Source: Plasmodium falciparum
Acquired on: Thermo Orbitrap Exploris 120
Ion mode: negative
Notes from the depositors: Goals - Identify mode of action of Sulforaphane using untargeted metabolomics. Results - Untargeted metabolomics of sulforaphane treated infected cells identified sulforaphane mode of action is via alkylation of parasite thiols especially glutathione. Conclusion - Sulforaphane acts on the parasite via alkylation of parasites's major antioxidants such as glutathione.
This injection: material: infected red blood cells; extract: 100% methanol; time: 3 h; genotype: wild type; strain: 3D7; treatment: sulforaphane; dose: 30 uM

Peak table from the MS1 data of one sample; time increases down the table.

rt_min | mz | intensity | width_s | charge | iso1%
17.89 | 861.550 | 1.0e5 | 13 | - | -
17.89 | 663.425 | 9.2e4 | 16 | - | -
17.89 | 92.022 | 7.2e4 | 12 | - | -
17.90 | 465.165 | 4.8e5 | 14 | 1 | 25
17.90 | 580.284 | 3.8e5 | 11 | 1 | 35
17.90 | 277.145 | 2.8e5 | 10 | 1 | 19
17.90 | 835.534 | 1.5e5 | 14 | - | -
17.90 | 764.508 | 1.2e5 | 6 | - | -
17.90 | 330.050 | 1.0e5 | 11 | - | -
17.90 | 258.921 | 1.0e5 | 15 | - | -
17.90 | 241.181 | 8.7e4 | 8 | - | -
17.90 | 543.142 | 7.3e4 | 10 | - | -
17.90 | 231.092 | 6.4e4 | 5 | - | -
17.92 | 549.306 | 6.8e5 | 16 | - | -
17.92 | 276.932 | 1.8e5 | 14 | - | -
17.92 | 199.592 | 1.7e5 | 10 | - | -
17.92 | 224.166 | 1.7e5 | 20 | - | -
17.92 | 185.155 | 1.3e5 | 17 | - | -
17.92 | 198.059 | 1.1e5 | 16 | - | -
17.92 | 661.421 | 1.0e5 | 8 | - | -
17.92 | 666.339 | 9.9e4 | 7 | - | -
17.92 | 328.155 | 9.9e4 | 14 | - | -
17.92 | 473.311 | 8.5e4 | 16 | - | -
17.92 | 278.140 | 6.9e4 | 10 | - | -
17.92 | 492.871 | 6.8e4 | 11 | - | -
17.92 | 711.258 | 6.5e4 | 5 | - | -
17.92 | 628.286 | 6.4e4 | 5 | - | -
17.93 | 96.977 | 2.6e5 | 12 | - | -
17.93 | 714.477 | 1.4e5 | 14 | - | -
17.93 | 535.290 | 1.2e5 | 14 | - | -
17.93 | 853.451 | 9.4e4 | 10 | - | -
17.93 | 699.476 | 9.4e4 | 12 | - | -
17.93 | 279.114 | 8.8e4 | 6 | - | -
17.93 | 307.167 | 6.8e4 | 8 | - | -
17.95 | 189.132 | 6.7e5 | 31 | 1 | 11
17.95 | 495.323 | 4.3e5 | 22 | - | -
17.95 | 531.255 | 4.2e5 | 9 | 1 | 25
17.95 | 95.980 | 4.0e5 | 15 | 1 | 13
17.95 | 288.157 | 3.4e5 | 13 | - | -
17.95 | 293.206 | 1.7e5 | 6 | - | -
17.95 | 198.954 | 1.5e5 | 19 | - | -
17.95 | 169.850 | 1.3e5 | 8 | - | -
17.95 | 230.986 | 1.1e5 | 9 | - | -
17.95 | 93.020 | 9.2e4 | 11 | - | -
17.95 | 168.050 | 8.4e4 | 16 | - | -
17.95 | 747.540 | 6.7e4 | 5 | - | -
17.97 | 462.246 | 4.0e5 | 11 | 1 | 31
17.97 | 276.197 | 1.8e5 | 24 | - | -
17.97 | 185.118 | 8.1e4 | 28 | - | -
17.97 | 849.606 | 7.0e4 | 7 | - | -
17.97 | 239.129 | 6.7e4 | 7 | - | -
17.98 | 597.301 | 2.7e5 | 6 | - | -
17.98 | 82.279 | 2.0e5 | 9 | - | -
17.98 | 219.175 | 2.0e5 | 13 | - | -
17.98 | 229.208 | 1.7e5 | 4 | - | -
17.98 | 333.207 | 1.0e5 | 15 | - | -
17.98 | 82.030 | 1.0e5 | 22 | - | -
17.98 | 226.995 | 1.0e5 | 8 | - | -
17.98 | 167.058 | 7.4e4 | 17 | - | -
17.98 | 545.399 | 7.3e4 | 7 | - | -
17.98 | 199.134 | 7.0e4 | 8 | - | -
18.00 | 246.150 | 1.5e5 | 17 | - | -
18.00 | 235.134 | 8.6e4 | 14 | - | -
18.01 | 488.272 | 1.6e5 | 27 | - | -
18.01 | 341.281 | 1.5e5 | 14 | - | -
18.01 | 137.024 | 1.2e5 | 6 | - | -
18.01 | 382.206 | 1.0e5 | 5 | - | -
18.01 | 81.281 | 8.8e4 | 12 | - | -
18.03 | 743.502 | 2.8e5 | 7 | - | -
18.03 | 267.109 | 2.5e5 | 26 | - | -
18.03 | 159.085 | 1.1e5 | 14 | - | -
18.03 | 389.177 | 8.9e4 | 6 | - | -
18.03 | 82.839 | 6.7e4 | 4 | - | -
18.04 | 96.970 | 5.3e5 | 20 | - | -
18.04 | 215.838 | 1.5e5 | 18 | - | -
18.04 | 496.326 | 1.1e5 | 25 | - | -
18.06 | 236.129 | 2.1e5 | 27 | - | -
18.06 | 743.580 | 1.8e5 | 6 | - | -
18.06 | 185.112 | 9.2e4 | 6 | - | -
18.06 | 78.959 | 9.2e4 | 19 | - | -
18.06 | 85.029 | 8.0e4 | 150 | - | -
18.06 | 257.176 | 7.9e4 | 7 | - | -
18.07 | 632.173 | 3.8e5 | 19 | - | -
18.07 | 255.224 | 2.8e5 | 18 | - | -
18.07 | 243.196 | 2.3e5 | 11 | - | -
18.07 | 168.030 | 1.7e5 | 16 | - | -
18.07 | 727.505 | 1.2e5 | 9 | - | -
18.07 | 405.264 | 1.2e5 | 16 | - | -
18.07 | 207.150 | 1.1e5 | 16 | - | -
18.09 | 307.222 | 2.4e5 | 8 | - | -
18.09 | 361.260 | 2.3e5 | 31 | - | -
18.09 | 790.552 | 2.1e5 | 23 | - | -
18.09 | 619.394 | 1.6e5 | 18 | - | -
18.09 | 836.544 | 1.6e5 | 7 | - | -
18.09 | 285.244 | 1.6e5 | 13 | - | -
18.09 | 255.197 | 1.5e5 | 7 | - | -
18.09 | 391.296 | 1.5e5 | 36 | - | -
18.09 | 441.253 | 1.3e5 | 8 | - | -
18.09 | 598.415 | 1.3e5 | 6 | - | -
18.10 | 512.345 | 6.5e5 | 16 | - | -
18.10 | 691.458 | 5.3e5 | 15 | - | -
18.10 | 775.474 | 4.3e5 | 31 | 1 | 44
18.10 | 388.286 | 2.3e5 | 25 | - | -
18.10 | 570.383 | 2.3e5 | 16 | - | -
18.10 | 239.067 | 2.1e5 | 16 | - | -
18.10 | 762.513 | 1.9e5 | 26 | - | -
18.10 | 248.080 | 1.7e5 | 10 | - | -
18.10 | 403.249 | 1.5e5 | 14 | - | -
18.10 | 270.208 | 1.3e5 | 11 | - | -
18.10 | 321.220 | 1.2e5 | 10 | - | -
18.10 | 369.251 | 1.2e5 | 24 | - | -
18.10 | 75.501 | 8.7e4 | 9 | - | -
18.12 | 309.174 | 6.3e5 | 17 | - | -
18.12 | 269.212 | 6.1e5 | 9 | - | -
18.12 | 738.514 | 4.3e5 | 17 | - | -
18.12 | 253.217 | 4.2e5 | 11 | - | -
18.12 | 746.544 | 4.0e5 | 20 | - | -
18.12 | 291.211 | 3.1e5 | 13 | - | -
18.12 | 888.585 | 2.9e5 | 17 | - | -
18.12 | 481.332 | 2.8e5 | 3 | - | -
18.12 | 584.399 | 2.5e5 | 12 | - | -
18.12 | 291.191 | 2.5e5 | 11 | - | -
18.12 | 319.195 | 2.0e5 | 10 | - | -
18.12 | 295.228 | 2.0e5 | 10 | - | -
18.12 | 373.275 | 1.9e5 | 11 | - | -
18.12 | 315.254 | 1.8e5 | 13 | - | -
18.12 | 659.395 | 1.8e5 | 14 | - | -
18.12 | 225.153 | 1.7e5 | 14 | - | -
18.12 | 227.165 | 1.6e5 | 12 | - | -
18.12 | 749.490 | 1.4e5 | 18 | - | -
18.12 | 597.423 | 1.3e5 | 14 | - | -
18.12 | 696.511 | 1.1e5 | 12 | - | -
18.13 | 271.228 | 5.8e5 | 16 | - | -
18.13 | 230.155 | 4.4e5 | 13 | - | -
18.13 | 903.666 | 4.4e5 | 12 | - | -
18.13 | 125.899 | 4.4e5 | 16 | - | -
18.13 | 278.184 | 4.3e5 | 10 | - | -
18.13 | 196.984 | 3.4e5 | 8 | - | -
18.13 | 292.192 | 2.7e5 | 27 | - | -
18.13 | 213.161 | 2.6e5 | 16 | - | -
18.13 | 206.163 | 2.4e5 | 8 | - | -
18.13 | 165.041 | 2.4e5 | 140 | - | -
18.13 | 299.202 | 2.3e5 | 5 | - | -
18.13 | 236.125 | 2.2e5 | 22 | - | -
18.13 | 625.419 | 2.0e5 | 19 | - | -
18.13 | 482.831 | 1.9e5 | 15 | - | -
18.13 | 207.139 | 1.9e5 | 12 | - | -
18.13 | 367.216 | 1.9e5 | 16 | - | -
18.13 | 321.210 | 1.8e5 | 20 | - | -
18.13 | 467.324 | 1.4e5 | 9 | - | -
18.13 | 313.238 | 1.3e5 | 15 | - | -
18.13 | 251.148 | 9.6e4 | 13 | - | -
18.15 | 241.217 | 6.8e5 | 16 | 1 | 17
18.15 | 297.243 | 5.4e5 | 20 | 1 | 28
18.15 | 213.186 | 5.4e5 | 14 | - | -
18.15 | 138.020 | 5.0e5 | 13 | - | -
18.15 | 311.169 | 4.8e5 | 16 | - | -
18.15 | 618.391 | 4.7e5 | 32 | - | -
18.15 | 339.185 | 4.6e5 | 11 | - | -
18.15 | 79.957 | 3.8e5 | 13 | - | -
18.15 | 583.408 | 2.5e5 | 10 | - | -
18.15 | 354.204 | 2.0e5 | 15 | - | -
18.15 | 289.185 | 1.9e5 | 13 | - | -
18.15 | 720.503 | 1.5e5 | 17 | - | -
18.15 | 715.508 | 1.4e5 | 16 | - | -
18.16 | 82.727 | 5.8e5 | 24 | - | -
18.16 | 367.224 | 5.8e5 | 19 | - | -
18.16 | 269.249 | 5.7e5 | 16 | 1 | 19
18.16 | 695.508 | 3.8e5 | 12 | - | -
18.16 | 451.307 | 3.5e5 | 16 | - | -
18.16 | 569.391 | 3.5e5 | 10 | - | -
18.16 | 226.158 | 3.5e5 | 8 | - | -
18.16 | 555.376 | 3.1e5 | 8 | - | -
18.16 | 233.155 | 2.8e5 | 6 | - | -
18.16 | 307.195 | 2.8e5 | 10 | - | -
18.16 | 421.226 | 2.7e5 | 13 | - | -
18.16 | 701.513 | 2.5e5 | 13 | - | -
18.16 | 494.335 | 2.4e5 | 15 | - | -
18.16 | 397.227 | 2.2e5 | 16 | - | -
18.16 | 81.282 | 2.0e5 | 9 | - | -
18.16 | 502.288 | 1.9e5 | 17 | - | -
18.16 | 246.150 | 1.8e5 | 8 | - | -
18.16 | 106.189 | 1.5e5 | 15 | - | -
18.16 | 283.228 | 1.4e5 | 11 | - | -
18.16 | 943.653 | 1.4e5 | 15 | - | -
18.16 | 709.371 | 1.4e5 | 6 | - | -
18.16 | 93.020 | 1.0e5 | 20 | - | -
18.16 | 82.839 | 1.0e5 | 11 | - | -
18.18 | 277.176 | 6.1e5 | 11 | - | -
18.18 | 746.537 | 4.9e5 | 18 | - | -
18.18 | 761.511 | 4.2e5 | 27 | - | -
18.18 | 227.209 | 4.1e5 | 14 | - | -
18.18 | 257.035 | 2.2e5 | 11 | - | -
18.18 | 805.537 | 2.1e5 | 18 | - | -
18.18 | 499.204 | 2.0e5 | 14 | - | -
18.18 | 248.973 | 2.0e5 | 9 | - | -
18.18 | 997.736 | 1.9e5 | 15 | - | -
18.18 | 763.506 | 1.9e5 | 31 | - | -
18.18 | 766.540 | 1.6e5 | 37 | - | -
18.18 | 673.482 | 1.4e5 | 35 | - | -
